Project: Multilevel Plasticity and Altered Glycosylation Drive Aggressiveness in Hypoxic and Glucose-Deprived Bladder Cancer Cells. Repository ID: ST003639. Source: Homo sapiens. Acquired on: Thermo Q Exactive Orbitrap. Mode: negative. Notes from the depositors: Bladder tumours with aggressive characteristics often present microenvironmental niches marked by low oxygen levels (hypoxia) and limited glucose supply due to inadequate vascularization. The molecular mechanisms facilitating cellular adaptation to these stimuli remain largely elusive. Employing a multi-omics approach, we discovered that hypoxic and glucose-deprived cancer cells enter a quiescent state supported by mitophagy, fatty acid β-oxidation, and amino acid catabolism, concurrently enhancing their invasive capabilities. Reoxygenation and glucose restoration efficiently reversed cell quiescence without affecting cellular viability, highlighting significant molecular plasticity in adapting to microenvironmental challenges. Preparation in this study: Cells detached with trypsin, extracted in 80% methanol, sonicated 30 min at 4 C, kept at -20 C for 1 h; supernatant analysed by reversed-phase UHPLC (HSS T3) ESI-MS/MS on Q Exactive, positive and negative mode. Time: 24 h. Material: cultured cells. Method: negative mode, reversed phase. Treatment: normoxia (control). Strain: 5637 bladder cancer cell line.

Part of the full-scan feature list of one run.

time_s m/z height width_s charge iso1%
307 202.009 6.6e4 26 - -
308 227.129 2.2e5 9 - -
308 174.964 1.1e5 81 - -
308 175.018 5.7e4 17 - -
310 341.161 1.1e5 7 - -
310 214.890 9.4e4 8 - -
310 226.945 6.8e4 27 - -
310 211.098 5.9e4 5 - -
311 230.882 5.9e5 335 - -
311 235.171 1.1e5 7 - -
311 403.833 1.1e5 170 - -
311 148.942 7.8e4 12 - -
311 188.972 7.3e4 27 - -
311 101.924 6.9e4 50 - -
312 441.335 1.5e5 9 - -
312 199.134 1.1e5 26 - -
312 252.904 9.4e4 167 - -
314 187.134 2.8e5 9 - -
314 414.287 1.8e5 5 - -
314 598.250 1.5e5 7 - -
314 620.171 1.4e5 5 - -
314 214.891 1.2e5 12 - -
314 120.898 9.1e4 205 - -
314 83.024 8.7e4 21 - -
314 109.051 8.0e4 10 - -
314 318.907 7.3e4 30 - -
314 278.911 7.1e4 8 - -
314 360.971 6.6e4 16 - -
315 614.228 5.4e5 7 1 29
315 424.249 4.6e5 8 1 25
315 552.257 4.0e5 7 - -
315 629.204 1.8e5 5 - -
315 601.183 1.3e5 5 - -
315 187.869 9.4e4 10 - -
315 311.871 8.5e4 81 - -
315 199.170 8.2e4 7 - -
315 218.881 6.6e4 10 - -
315 167.931 6.3e4 12 - -
316 176.961 1.7e5 52 - -
316 217.878 1.1e5 255 - -
